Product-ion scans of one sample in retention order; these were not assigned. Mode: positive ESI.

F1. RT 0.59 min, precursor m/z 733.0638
644.0096 <43>;
622.4196 <16>;
622.0285 <100>;
620.2686 <16>;
581.1059 <20>;
527.9221 <18>;
490.0141 <20>;
421.7838 <26>;
390.0040 <22>;
386.0094 <17>;
377.0172 <59>;
255.1064 <25>;
149.0101 <24>;
82.9810 <15>

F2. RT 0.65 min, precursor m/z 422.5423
420.0883 <54>;
397.0412 <51>;
379.9900 <68>;
379.0169 <53>;
377.0103 <100>;
357.1702 <56>;
308.9360 <56>;
307.0334 <51>;
297.9963 <88>;
261.0776 <49>;
252.0886 <67>;
167.0193 <100>;
149.0095 <61>;
87.0405 <53>

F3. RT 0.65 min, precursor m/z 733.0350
668.5513 <24>;
644.0108 <83>;
622.0257 <100>;
602.0282 <19>;
541.9929 <23>;
462.8492 <22>;
423.0422 <19>;
397.4365 <26>;
386.0217 <46>;
377.6969 <36>;
377.0196 <57>;
167.0235 <66>;
149.0105 <21>;
86.9744 <21>

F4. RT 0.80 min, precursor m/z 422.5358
401.1659 <30>;
398.0336 <33>;
387.2313 <30>;
378.0092 <35>;
377.0206 <100>;
351.9411 <37>;
318.3853 <34>;
293.1198 <35>;
183.0066 <33>;
169.0294 <44>;
167.0234 <60>;
149.0069 <31>;
142.0775 <29>;
112.9906 <39>

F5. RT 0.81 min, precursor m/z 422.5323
397.0335 <100>;
385.4669 <53>;
377.0020 <91>;
376.7157 <68>;
354.3354 <60>;
349.2319 <72>;
347.0029 <67>;
304.8372 <47>;
247.9268 <53>;
247.1048 <53>;
167.0231 <58>;
149.0104 <60>;
131.0023 <63>;
116.0653 <49>

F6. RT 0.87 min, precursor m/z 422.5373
397.0258 <32>;
377.3954 <28>;
377.0732 <33>;
377.0118 <100>;
370.8336 <30>;
269.9417 <25>;
233.9164 <25>;
228.9031 <33>;
180.0257 <24>;
179.1573 <27>;
167.0218 <45>;
149.0164 <84>;
136.9309 <33>;
87.0431 <30>

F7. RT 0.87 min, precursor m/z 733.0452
697.9805 <27>;
644.0280 <51>;
644.0034 <45>;
624.0376 <18>;
623.0347 <26>;
622.0256 <100>;
602.0084 <38>;
558.0089 <16>;
393.9666 <23>;
386.0231 <18>;
378.0136 <24>;
377.0175 <79>;
149.0108 <34>;
144.0602 <21>

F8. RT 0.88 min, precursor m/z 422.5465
385.7496 <30>;
377.2658 <28>;
377.0149 <100>;
375.4307 <30>;
367.9824 <28>;
359.0161 <33>;
323.8622 <29>;
318.0060 <27>;
292.9174 <26>;
241.0620 <26>;
227.9270 <28>;
227.2066 <48>;
167.0205 <29>;
82.9821 <28>

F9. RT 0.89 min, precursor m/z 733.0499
703.4393 <20>;
697.9864 <12>;
644.0020 <24>;
623.0283 <17>;
622.0319 <100>;
377.7408 <14>;
377.0214 <31>;
373.9551 <20>;
348.0080 <13>;
347.0072 <12>;
290.9290 <19>;
254.9240 <12>;
149.0111 <19>;
130.9960 <22>

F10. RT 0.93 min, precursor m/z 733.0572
651.0386 <13>;
644.0355 <27>;
640.9944 <16>;
623.0340 <16>;
622.0265 <100>;
540.0045 <13>;
536.1232 <13>;
426.0294 <11>;
386.0306 <17>;
377.0159 <24>;
212.8709 <11>;
151.0119 <13>;
149.0110 <22>;
130.9983 <16>

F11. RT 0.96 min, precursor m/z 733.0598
644.0113 <67>;
641.0153 <17>;
623.0394 <38>;
622.0302 <100>;
559.0166 <14>;
540.0103 <33>;
472.8734 <14>;
377.0202 <72>;
312.9357 <13>;
310.2304 <13>;
167.0220 <14>;
149.0130 <19>;
116.9809 <13>;
112.9844 <13>

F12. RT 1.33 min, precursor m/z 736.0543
644.0112 <43>;
622.0317 <100>;
602.0358 <15>;
558.9805 <8>;
558.0104 <16>;
457.9589 <11>;
428.0411 <9>;
423.0327 <8>;
410.2001 <9>;
377.0202 <31>;
287.9964 <8>;
223.0444 <8>;
130.9978 <13>;
113.0996 <7>

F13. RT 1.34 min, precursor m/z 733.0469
649.9926 <17>;
644.0037 <42>;
640.9977 <19>;
623.0211 <36>;
622.0286 <100>;
621.9501 <16>;
520.0010 <15>;
492.8594 <15>;
423.0460 <25>;
386.0252 <26>;
377.0171 <59>;
376.4499 <26>;
166.9902 <15>;
149.0177 <28>

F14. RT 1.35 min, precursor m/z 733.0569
645.0193 <38>;
644.0035 <77>;
641.5170 <38>;
641.0125 <23>;
622.0276 <100>;
603.0205 <20>;
602.0192 <29>;
583.0578 <21>;
505.9173 <26>;
393.9548 <27>;
377.0110 <62>;
371.7413 <28>;
254.9233 <30>;
167.0197 <23>

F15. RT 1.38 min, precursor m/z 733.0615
644.0186 <13>;
623.0354 <17>;
622.0293 <100>;
585.7307 <12>;
582.2536 <12>;
575.8823 <14>;
496.9030 <12>;
450.7990 <13>;
381.0563 <12>;
377.0136 <18>;
376.4031 <20>;
167.0219 <27>;
149.0124 <28>;
131.0006 <20>

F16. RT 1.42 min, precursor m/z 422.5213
407.1540 <21>;
393.8247 <21>;
393.0776 <22>;
386.0163 <22>;
378.8703 <28>;
377.0233 <100>;
376.9829 <33>;
361.1965 <21>;
359.2177 <27>;
297.9912 <20>;
248.0101 <19>;
149.0137 <54>;
148.8425 <20>;
131.0051 <21>

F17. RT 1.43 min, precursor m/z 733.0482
682.0076 <16>;
653.0006 <13>;
644.0091 <54>;
623.0249 <14>;
622.0367 <98>;
602.0224 <22>;
558.0207 <15>;
552.3842 <19>;
539.9966 <13>;
377.0154 <100>;
376.7719 <14>;
376.3450 <16>;
290.0034 <13>;
149.0120 <14>

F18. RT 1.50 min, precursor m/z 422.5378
393.9735 <32>;
377.0136 <100>;
369.2643 <39>;
349.9472 <29>;
310.9110 <32>;
306.9832 <33>;
248.9713 <27>;
212.9108 <28>;
205.9268 <35>;
174.9019 <29>;
167.0213 <44>;
149.0102 <73>;
134.9950 <36>;
81.8868 <38>

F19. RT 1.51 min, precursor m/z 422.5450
420.2172 <39>;
416.9700 <35>;
386.0222 <100>;
377.4125 <40>;
376.9973 <47>;
364.8869 <43>;
340.8651 <35>;
319.7984 <39>;
315.3784 <62>;
310.0250 <36>;
243.9349 <34>;
232.9707 <38>;
149.0112 <43>;
148.9516 <39>

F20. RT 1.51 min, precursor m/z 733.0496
644.0161 <45>;
641.0031 <14>;
622.0250 <100>;
558.0094 <10>;
484.7914 <11>;
449.0105 <10>;
429.8885 <12>;
412.0021 <13>;
377.0153 <58>;
376.9788 <11>;
375.0422 <10>;
350.8366 <11>;
341.1648 <10>;
115.0380 <13>

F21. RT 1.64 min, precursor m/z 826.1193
653.9954 <11>;
624.0737 <11>;
623.0219 <12>;
622.0276 <100>;
571.1062 <8>;
533.8170 <8>;
527.0869 <8>;
470.5320 <8>;
452.8602 <8>;
451.0215 <11>;
248.9132 <8>;
205.0957 <19>;
180.8961 <11>;
147.0607 <9>

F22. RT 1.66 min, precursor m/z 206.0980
194.9445 <2>;
189.0752 <12>;
188.0700 <100>;
188.0231 <2>;
170.0609 <2>;
159.0889 <4>;
155.9745 <2>;
149.0113 <3>;
146.0583 <25>;
132.0796 <4>;
130.0629 <2>;
119.0502 <3>;
118.0643 <6>;
115.0527 <3>

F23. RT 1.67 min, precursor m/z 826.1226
623.0331 <31>;
622.0237 <100>;
621.5718 <11>;
540.0168 <16>;
503.2802 <10>;
465.5050 <12>;
462.0445 <9>;
415.9787 <11>;
388.8002 <9>;
368.9556 <9>;
331.9225 <9>;
205.0974 <28>;
188.0711 <36>;
186.9678 <9>

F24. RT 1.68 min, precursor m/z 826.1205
779.0449 <8>;
624.0314 <8>;
623.0266 <21>;
622.0309 <100>;
568.8245 <7>;
558.5061 <10>;
510.6684 <8>;
479.0028 <8>;
251.9906 <7>;
206.0996 <9>;
205.0999 <24>;
201.0949 <9>;
188.0697 <26>;
118.0647 <7>

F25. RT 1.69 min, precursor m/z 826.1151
794.8776 <6>;
633.3961 <5>;
623.0261 <12>;
622.0276 <100>;
558.0160 <11>;
489.0125 <5>;
471.8372 <5>;
411.4847 <7>;
373.9628 <6>;
298.0283 <7>;
205.0964 <14>;
189.0683 <9>;
188.0730 <10>;
146.0591 <5>

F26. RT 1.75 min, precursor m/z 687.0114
661.5206 <34>;
660.9899 <53>;
623.0323 <41>;
622.0276 <100>;
602.0200 <100>;
595.3539 <34>;
548.7601 <34>;
377.0091 <56>;
366.9352 <36>;
271.9276 <31>;
263.9515 <33>;
243.0599 <33>;
237.0120 <31>;
131.0005 <31>

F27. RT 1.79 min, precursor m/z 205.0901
189.1637 <3>;
189.0707 <7>;
188.0701 <100>;
188.0232 <3>;
176.9747 <2>;
162.9785 <3>;
159.0909 <14>;
147.0645 <3>;
146.0594 <32>;
144.0817 <11>;
132.0800 <2>;
118.0638 <9>;
118.0237 <2>;
117.0588 <5>

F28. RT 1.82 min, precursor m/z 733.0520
693.9647 <28>;
644.0118 <100>;
640.9932 <32>;
623.0597 <53>;
622.0344 <74>;
602.0156 <29>;
379.3622 <31>;
379.0163 <29>;
377.0141 <74>;
376.0095 <44>;
338.0049 <28>;
329.6876 <30>;
149.0141 <58>;
131.0061 <25>

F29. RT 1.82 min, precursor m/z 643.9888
641.0013 <100>;
616.4310 <34>;
589.2867 <42>;
581.2225 <26>;
543.9459 <28>;
538.7934 <28>;
520.1396 <33>;
506.5409 <26>;
432.7146 <25>;
365.1489 <27>;
364.0783 <32>;
327.0557 <25>;
291.9438 <38>;
268.9606 <24>

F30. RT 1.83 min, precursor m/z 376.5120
319.2240 <33>;
315.1144 <35>;
311.8481 <31>;
303.0190 <28>;
301.0544 <24>;
250.9726 <23>;
227.2032 <22>;
189.0892 <22>;
174.0949 <22>;
167.0237 <100>;
167.0032 <25>;
162.0576 <23>;
149.0129 <42>;
131.9985 <25>

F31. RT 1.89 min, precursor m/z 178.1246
178.1228 <100>;
149.0113 <19>;
143.9780 <6>;
136.0732 <3>;
131.0022 <11>;
120.0465 <3>;
119.0475 <8>;
95.0906 <7>;
91.0528 <9>

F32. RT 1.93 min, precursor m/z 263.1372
263.1353 <26>;
261.1292 <100>;
244.1066 <5>;
228.8896 <3>;
226.9301 <6>;
222.9702 <4>;
204.9986 <4>;
201.1013 <4>;
193.0915 <2>;
192.0691 <5>;
181.2319 <4>;
169.0161 <4>;
133.1069 <4>;
115.0435 <6>

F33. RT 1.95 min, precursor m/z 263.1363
263.1331 <37>;
261.1834 <3>;
261.1307 <100>;
261.0930 <7>;
258.1784 <3>;
247.8490 <3>;
233.8855 <3>;
219.9863 <4>;
218.9552 <4>;
204.0749 <5>;
203.0978 <4>;
160.0548 <4>;
149.0124 <4>;
137.0685 <3>

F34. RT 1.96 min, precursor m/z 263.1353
263.1365 <39>;
261.1300 <100>;
259.0055 <2>;
253.9050 <2>;
250.9401 <2>;
247.1481 <2>;
233.1358 <3>;
230.0327 <2>;
211.1892 <3>;
197.9786 <2>;
184.1866 <3>;
168.9312 <3>;
149.1307 <3>;
88.0459 <2>

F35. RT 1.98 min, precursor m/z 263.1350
263.1342 <34>;
261.1309 <100>;
261.0912 <2>;
248.1053 <3>;
246.9477 <2>;
236.9911 <2>;
224.0660 <3>;
220.0442 <2>;
208.9778 <2>;
188.9816 <3>;
142.0620 <2>;
134.9380 <2>;
125.0173 <1>;
95.0835 <2>

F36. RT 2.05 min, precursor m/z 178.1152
172.9510 <16>;
167.0211 <32>;
156.9712 <20>;
149.0115 <32>;
137.9913 <18>;
119.0490 <100>;
103.0422 <26>;
91.0535 <24>

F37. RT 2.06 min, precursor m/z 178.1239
178.1232 <100>;
167.0237 <12>;
154.0884 <7>;
149.0846 <5>;
135.9423 <4>;
119.0471 <30>;
84.9269 <8>

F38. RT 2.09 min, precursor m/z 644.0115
644.0109 <100>;
640.9952 <7>;
634.6466 <8>;
610.6254 <6>;
568.5441 <10>;
565.6196 <9>;
545.2526 <6>;
488.0391 <8>;
427.0028 <6>;
424.6624 <12>;
298.2238 <11>;
167.0675 <6>;
165.1643 <7>;
145.0482 <8>

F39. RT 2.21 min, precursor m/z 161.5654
148.0573 <30>;
145.0139 <12>;
139.9804 <14>;
139.0512 <100>;
137.9783 <12>;
137.0113 <13>;
135.0471 <31>;
126.0427 <34>;
118.9984 <15>;
118.0335 <16>;
117.9765 <13>;
113.0285 <18>;
107.1002 <16>;
95.0149 <19>

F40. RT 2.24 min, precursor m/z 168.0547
168.0546 <100>;
163.0282 <4>;
149.0130 <5>;
148.0547 <11>;
139.0513 <8>;
133.0199 <4>;
132.9605 <4>;
129.1001 <4>;
129.0365 <3>;
126.0414 <17>;
125.9887 <7>;
117.0378 <4>;
113.0350 <8>;
84.9581 <13>

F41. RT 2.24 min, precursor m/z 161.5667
153.0327 <19>;
151.9741 <16>;
148.0567 <100>;
145.0167 <14>;
143.0010 <11>;
141.0469 <22>;
139.0518 <39>;
138.9826 <17>;
137.0117 <15>;
135.0445 <19>;
126.0424 <44>;
117.0287 <15>;
113.0353 <12>;
102.0330 <16>

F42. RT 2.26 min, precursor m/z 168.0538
168.0541 <100>;
163.0295 <7>;
155.0012 <6>;
151.0314 <6>;
148.0553 <25>;
146.0364 <7>;
139.0517 <18>;
135.0506 <9>;
133.0376 <7>;
126.0420 <33>;
117.0394 <6>;
102.9598 <6>;
85.9603 <6>;
84.9597 <7>

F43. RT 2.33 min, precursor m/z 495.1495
495.1489 <100>;
475.1612 <7>;
450.8273 <8>;
378.9441 <7>;
375.1973 <7>;
323.0569 <7>;
240.9590 <12>;
199.0986 <9>;
192.0009 <6>;
189.0507 <6>;
187.1382 <6>;
175.1241 <7>;
153.0294 <8>;
133.0979 <10>

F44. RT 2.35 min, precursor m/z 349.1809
349.1817 <100>;
305.1836 <9>;
278.9158 <7>;
252.0076 <11>;
231.0682 <9>;
229.9272 <9>;
221.0859 <7>;
199.1000 <10>;
186.1274 <8>;
158.0270 <8>;
157.0478 <10>;
145.0195 <11>;
143.9918 <7>;
132.0816 <11>

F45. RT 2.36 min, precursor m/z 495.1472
495.1507 <100>;
493.2769 <10>;
492.1595 <9>;
476.9692 <9>;
397.1377 <7>;
379.1517 <15>;
376.1985 <9>;
348.8267 <8>;
343.1173 <10>;
235.1443 <9>;
207.0543 <8>;
195.1164 <12>;
142.9376 <11>;
98.9736 <9>

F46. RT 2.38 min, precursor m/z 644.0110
644.0117 <100>;
641.5081 <8>;
641.0121 <12>;
639.0311 <4>;
622.0323 <10>;
603.0113 <4>;
602.0331 <10>;
523.1691 <4>;
472.0960 <5>;
393.4525 <4>;
253.0064 <4>;
244.0543 <4>;
167.0209 <4>;
123.9939 <4>

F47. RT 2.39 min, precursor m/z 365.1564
365.1576 <100>;
363.1630 <83>;
354.9112 <1>;
341.9222 <1>;
312.2834 <1>;
305.1559 <6>;
290.9941 <1>;
275.8209 <1>;
262.1859 <1>;
173.9475 <1>;
141.9530 <1>;
120.0321 <1>;
99.1143 <1>;
93.8888 <2>

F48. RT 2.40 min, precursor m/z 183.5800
181.0412 <14>;
177.9740 <11>;
161.0662 <100>;
159.9733 <25>;
148.0584 <15>;
145.0155 <25>;
139.0521 <44>;
137.0093 <8>;
126.0415 <29>;
124.9908 <7>;
120.9084 <6>;
117.0422 <10>;
113.9627 <17>;
97.9678 <7>

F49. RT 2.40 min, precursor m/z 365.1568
365.1595 <20>;
363.1622 <100>;
306.1644 <1>;
305.1558 <11>

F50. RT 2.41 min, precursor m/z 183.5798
181.0387 <16>;
177.9777 <36>;
161.0656 <100>;
161.0282 <21>;
159.9700 <69>;
148.0538 <53>;
141.9562 <21>;
140.0525 <15>;
139.0514 <41>;
131.9703 <18>;
126.0428 <16>;
117.0581 <15>;
113.9641 <31>;
97.9688 <21>

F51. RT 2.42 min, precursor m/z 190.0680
190.0672 <100>;
171.1114 <6>;
165.0082 <7>;
162.0617 <6>;
161.0648 <31>;
147.1088 <7>;
145.0162 <6>;
139.0548 <22>;
132.0418 <7>;
127.1106 <8>;
126.0343 <7>;
113.0971 <5>;
112.0772 <8>;
74.9782 <5>

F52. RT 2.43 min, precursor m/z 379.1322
379.1302 <87>;
377.1417 <100>;
335.1391 <4>;
319.1360 <10>;
277.1148 <4>;
277.0936 <6>;
261.1225 <5>;
251.0825 <9>;
247.9347 <5>;
233.0649 <5>;
221.0683 <5>;
204.0282 <4>;
180.0869 <4>;
177.1138 <5>

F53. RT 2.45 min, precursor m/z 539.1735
539.1766 <100>;
537.1988 <9>;
536.4866 <5>;
518.3882 <4>;
466.9975 <5>;
457.4318 <5>;
448.2157 <5>;
439.2368 <4>;
437.2242 <8>;
419.2308 <9>;
405.0645 <5>;
293.0799 <5>;
256.1031 <6>;
167.0896 <7>

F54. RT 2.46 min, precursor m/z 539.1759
539.1711 <100>;
537.1530 <5>;
462.5465 <4>;
460.2259 <4>;
439.2433 <8>;
419.2237 <13>;
417.4452 <4>;
400.0153 <4>;
369.1449 <4>;
291.1325 <4>;
283.1152 <7>;
254.1036 <4>;
235.0306 <4>;
137.1323 <4>

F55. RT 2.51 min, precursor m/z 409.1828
409.1842 <100>;
407.1885 <49>;
380.7970 <2>;
312.8946 <2>;
307.1942 <2>;
248.1162 <2>;
246.9600 <2>;
243.1371 <2>;
222.1098 <2>;
207.1533 <2>;
206.0156 <2>;
200.0982 <2>;
181.0466 <2>;
157.0591 <2>

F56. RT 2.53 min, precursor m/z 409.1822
409.1835 <100>;
407.1880 <42>;
407.1287 <2>;
401.1881 <1>;
387.9540 <1>;
349.1790 <3>;
339.2160 <1>;
321.1301 <2>;
316.1125 <1>;
264.1349 <1>;
260.8866 <1>;
204.0823 <1>;
182.1025 <1>;
169.1850 <2>

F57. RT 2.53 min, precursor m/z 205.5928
197.0865 <6>;
189.0442 <24>;
183.0785 <100>;
181.0388 <7>;
163.0277 <27>;
161.0650 <85>;
156.0105 <11>;
154.0880 <8>;
150.0290 <7>;
148.0558 <10>;
145.0141 <8>;
139.0558 <19>;
126.0433 <9>;
119.0022 <6>

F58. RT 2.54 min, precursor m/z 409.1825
409.1845 <24>;
407.1884 <100>;
350.1883 <3>;
349.1833 <13>

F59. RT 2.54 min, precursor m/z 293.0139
293.0155 <100>;
277.0972 <5>;
271.0971 <5>;
265.0765 <5>;
233.0654 <5>;
213.0184 <7>;
211.1006 <5>;
205.0889 <20>;
203.0887 <7>;
202.1107 <6>;
170.9619 <6>;
161.0622 <7>;
156.9798 <8>;
130.9824 <8>

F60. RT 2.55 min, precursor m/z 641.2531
540.0167 <2>;
373.2335 <2>;
372.2296 <14>;
371.2276 <100>;
334.1347 <2>;
327.1964 <2>;
283.1810 <3>;
271.0349 <10>;
221.1384 <3>;
177.9780 <2>;
177.1122 <11>;
156.0105 <12>;
133.0842 <12>;
89.0595 <16>

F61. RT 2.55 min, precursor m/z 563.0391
482.2679 <1>;
481.2624 <6>;
363.0084 <1>;
312.0268 <1>;
311.0250 <13>;
295.0083 <11>;
294.0193 <9>;
293.0132 <100>;
292.9563 <2>;
281.0770 <1>;
271.0327 <5>;
210.0203 <1>;
156.0117 <4>;
93.0599 <1>

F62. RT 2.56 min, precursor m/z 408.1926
408.1932 <100>;
350.1848 <8>;
349.1842 <47>;
156.0126 <2>

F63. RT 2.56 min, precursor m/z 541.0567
459.2758 <1>;
273.0262 <6>;
272.0348 <14>;
271.0309 <100>;
177.9742 <1>;
158.0085 <4>;
157.0146 <4>;
156.0109 <45>;
116.0256 <1>;
108.0441 <2>

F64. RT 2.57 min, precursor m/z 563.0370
541.2163 <3>;
483.2742 <3>;
482.2621 <3>;
481.2626 <20>;
401.0215 <4>;
326.9966 <6>;
311.0287 <8>;
295.0052 <6>;
294.0129 <13>;
293.0128 <100>;
291.1112 <3>;
271.9982 <3>;
271.0272 <7>;
156.0120 <4>

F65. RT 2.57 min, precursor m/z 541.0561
523.1511 <2>;
459.2885 <7>;
413.0768 <2>;
412.0386 <2>;
369.0986 <3>;
273.0255 <13>;
272.0334 <16>;
271.0318 <100>;
205.1954 <2>;
192.0955 <3>;
158.0076 <2>;
156.0104 <49>;
133.0862 <4>;
89.0583 <3>

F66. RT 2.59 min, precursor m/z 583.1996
583.1994 <100>;
581.3345 <7>;
568.2795 <8>;
563.3258 <9>;
536.0883 <8>;
533.3136 <9>;
481.2845 <17>;
463.2422 <12>;
447.9593 <9>;
313.1237 <9>;
309.1269 <8>;
307.9744 <7>;
294.9957 <10>;
182.0876 <8>

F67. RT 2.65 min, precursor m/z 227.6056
225.0630 <7>;
208.0579 <7>;
207.0537 <50>;
205.0924 <100>;
204.1201 <5>;
189.0436 <17>;
183.0787 <60>;
181.0404 <15>;
174.0753 <6>;
163.0277 <28>;
161.0656 <31>;
148.0578 <12>;
145.0163 <20>;
139.0499 <12>

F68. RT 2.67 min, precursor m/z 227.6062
219.0505 <10>;
207.0538 <25>;
205.0912 <100>;
196.0866 <10>;
189.0447 <20>;
183.0754 <57>;
181.0371 <19>;
163.0267 <30>;
161.1187 <13>;
161.0640 <61>;
145.0175 <15>;
139.0533 <27>;
126.0420 <11>;
124.9873 <9>

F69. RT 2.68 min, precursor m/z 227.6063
226.0683 <33>;
207.0512 <34>;
205.0927 <100>;
194.9523 <22>;
189.0445 <41>;
186.9549 <29>;
183.0789 <50>;
181.9492 <24>;
181.1292 <48>;
177.0748 <21>;
163.0300 <37>;
149.0091 <28>;
139.0519 <53>;
121.1026 <86>

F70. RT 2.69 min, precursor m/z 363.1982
363.1982 <100>;
361.1468 <17>;
301.0862 <10>;
298.0819 <8>;
271.0351 <12>;
263.8550 <10>;
259.1237 <9>;
204.0696 <10>;
200.1364 <10>;
180.1384 <11>;
163.0851 <9>;
158.0896 <8>;
120.0801 <8>;
112.0361 <8>

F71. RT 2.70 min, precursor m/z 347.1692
347.1669 <100>;
345.1444 <7>;
317.1858 <12>;
305.1285 <9>;
304.0450 <8>;
289.1085 <12>;
287.1425 <8>;
272.0776 <8>;
215.1408 <9>;
193.0857 <9>;
159.0743 <7>;
111.0438 <8>;
90.0596 <10>;
89.0599 <9>

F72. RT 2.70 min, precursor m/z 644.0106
644.0140 <100>;
589.1452 <8>;
564.3624 <19>;
541.2460 <8>;
540.0092 <10>;
539.1366 <9>;
533.1116 <8>;
504.1617 <8>;
443.1012 <8>;
317.9811 <8>;
187.1102 <8>;
164.0196 <9>;
133.0850 <10>;
109.0674 <14>

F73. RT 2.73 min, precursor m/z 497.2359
497.2368 <100>;
495.2392 <17>;
480.1382 <1>;
452.2188 <1>;
450.1699 <2>;
402.3261 <1>;
375.2514 <1>;
296.9930 <1>;
272.0456 <2>;
268.0549 <1>;
255.0169 <1>;
246.0605 <1>;
231.0663 <1>;
187.1514 <2>

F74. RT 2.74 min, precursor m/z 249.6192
233.0690 <35>;
229.1044 <6>;
227.1040 <100>;
207.0536 <38>;
205.0911 <47>;
196.0890 <16>;
189.0474 <6>;
183.0797 <24>;
181.0365 <13>;
174.0746 <13>;
163.0244 <16>;
161.0638 <24>;
145.0182 <11>;
139.0507 <21>

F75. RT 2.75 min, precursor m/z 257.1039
257.1036 <100>;
249.0383 <9>;
235.0823 <6>;
234.0926 <10>;
205.0808 <9>;
205.0081 <6>;
204.0710 <15>;
194.0745 <6>;
182.0573 <8>;
177.0014 <6>;
161.0583 <9>;
148.9027 <7>;
147.0350 <17>;
105.0873 <7>

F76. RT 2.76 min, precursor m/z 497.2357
497.2367 <32>;
495.2407 <100>;
438.2404 <2>;
437.2354 <11>

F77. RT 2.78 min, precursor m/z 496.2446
496.2450 <100>;
438.2461 <7>;
437.2356 <43>

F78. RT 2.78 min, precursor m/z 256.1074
256.1072 <100>;
227.1085 <13>;
207.0879 <11>;
205.0098 <13>;
203.0746 <11>;
185.0387 <11>;
179.0107 <10>;
163.0223 <16>;
161.0642 <12>;
161.0384 <12>;
152.0606 <12>;
143.0740 <11>;
139.0486 <19>;
138.0321 <16>

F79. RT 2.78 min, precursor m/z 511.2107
511.2077 <81>;
509.2194 <100>;
493.8794 <6>;
459.7059 <7>;
403.0279 <6>;
389.1857 <6>;
346.8261 <6>;
247.0093 <6>;
215.0549 <8>;
202.9962 <6>;
175.1134 <9>;
145.0978 <6>;
140.0683 <9>;
103.0382 <5>

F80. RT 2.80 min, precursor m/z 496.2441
496.2442 <100>;
443.0317 <3>;
439.2378 <3>;
438.2374 <17>;
437.2385 <58>;
417.0960 <3>;
385.3820 <3>;
384.2491 <4>;
377.0216 <3>;
352.9315 <3>;
316.7556 <3>;
264.1095 <3>;
257.0881 <3>;
250.8078 <3>

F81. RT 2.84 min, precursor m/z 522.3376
522.3369 <4>;
520.3320 <83>;
505.3099 <4>;
504.3088 <22>;
503.3056 <100>;
459.2789 <3>;
309.1900 <2>;
265.1624 <5>;
221.1372 <7>;
177.1117 <20>;
134.0884 <3>;
133.0854 <43>;
89.0590 <37>;
87.0429 <3>

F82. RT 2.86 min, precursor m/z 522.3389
522.3368 <4>;
520.3327 <89>;
505.3080 <5>;
504.3091 <25>;
503.3067 <100>;
459.2816 <3>;
309.1893 <4>;
265.1639 <3>;
221.1378 <5>;
177.1115 <21>;
134.0877 <4>;
133.0857 <44>;
89.0590 <46>;
87.0435 <4>

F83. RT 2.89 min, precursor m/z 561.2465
561.2518 <100>;
559.1581 <7>;
558.6650 <9>;
490.5301 <9>;
462.2154 <11>;
405.0619 <6>;
382.9200 <6>;
304.9015 <6>;
300.0346 <7>;
290.1887 <6>;
289.1356 <6>;
269.0150 <8>;
165.0507 <6>;
152.9444 <7>

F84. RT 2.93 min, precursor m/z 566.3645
566.3662 <5>;
564.3592 <100>;
549.3373 <4>;
548.3353 <17>;
547.3328 <67>;
503.3081 <2>;
309.1904 <3>;
265.1653 <3>;
221.1385 <5>;
177.1120 <14>;
134.0879 <3>;
133.0855 <35>;
89.0588 <33>;
87.0433 <2>

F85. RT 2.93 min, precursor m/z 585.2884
585.2885 <100>;
583.2936 <29>;
581.9031 <1>;
526.3036 <2>;
525.2835 <2>;
496.9414 <1>;
480.6709 <1>;
474.1304 <1>;
286.1522 <1>;
249.0755 <1>;
237.0815 <1>;
214.1595 <1>;
192.2403 <1>;
171.0401 <1>

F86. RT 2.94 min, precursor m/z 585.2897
585.2897 <44>;
583.2932 <100>;
526.2886 <5>;
525.2876 <12>;
319.1405 <1>

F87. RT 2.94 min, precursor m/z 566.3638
566.3615 <6>;
564.3586 <100>;
549.3345 <5>;
548.3362 <18>;
547.3322 <77>;
397.2404 <2>;
265.1657 <2>;
221.1384 <4>;
177.1118 <16>;
133.0852 <36>;
131.0706 <2>;
90.0630 <2>;
89.0590 <38>;
87.0432 <3>

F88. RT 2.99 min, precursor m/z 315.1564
315.1575 <100>;
293.1440 <7>;
277.0937 <6>;
271.1282 <5>;
262.1227 <3>;
251.0800 <4>;
233.0697 <6>;
218.0981 <4>;
207.0531 <6>;
189.0439 <6>;
174.0705 <3>;
166.0879 <3>;
163.0251 <3>;
89.0577 <3>

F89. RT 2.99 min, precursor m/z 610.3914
610.3906 <7>;
608.3853 <100>;
593.3634 <3>;
592.3618 <13>;
591.3582 <50>;
309.1882 <2>;
265.1641 <2>;
221.1395 <2>;
177.1116 <11>;
134.0896 <3>;
133.0858 <29>;
131.0701 <2>;
89.0589 <30>;
87.0438 <3>

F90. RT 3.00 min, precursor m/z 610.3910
610.3893 <8>;
608.3852 <100>;
593.3669 <3>;
592.3604 <14>;
591.3586 <49>;
353.2181 <2>;
265.1643 <2>;
221.1394 <3>;
177.1117 <11>;
134.0893 <2>;
133.0853 <25>;
131.0692 <2>;
89.0586 <28>;
87.0432 <3>

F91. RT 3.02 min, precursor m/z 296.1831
231.0603 <7>;
178.1110 <10>;
177.1138 <12>;
168.1048 <10>;
164.1022 <17>;
155.0986 <24>;
134.0878 <8>;
133.0853 <86>;
124.0804 <11>;
102.0685 <12>;
90.0613 <8>;
89.0588 <100>;
89.0052 <9>;
80.0532 <27>

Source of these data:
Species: Homo sapiens
Mass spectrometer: maXis impact HD
Preparation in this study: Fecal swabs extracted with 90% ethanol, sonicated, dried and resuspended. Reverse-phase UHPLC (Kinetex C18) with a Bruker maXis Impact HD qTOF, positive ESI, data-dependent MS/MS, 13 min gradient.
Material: stool (fecal swab)
Extract: 90% ethanol-water
Method: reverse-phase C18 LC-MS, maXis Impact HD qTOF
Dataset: American Gut Phase 1 - Metabolomics
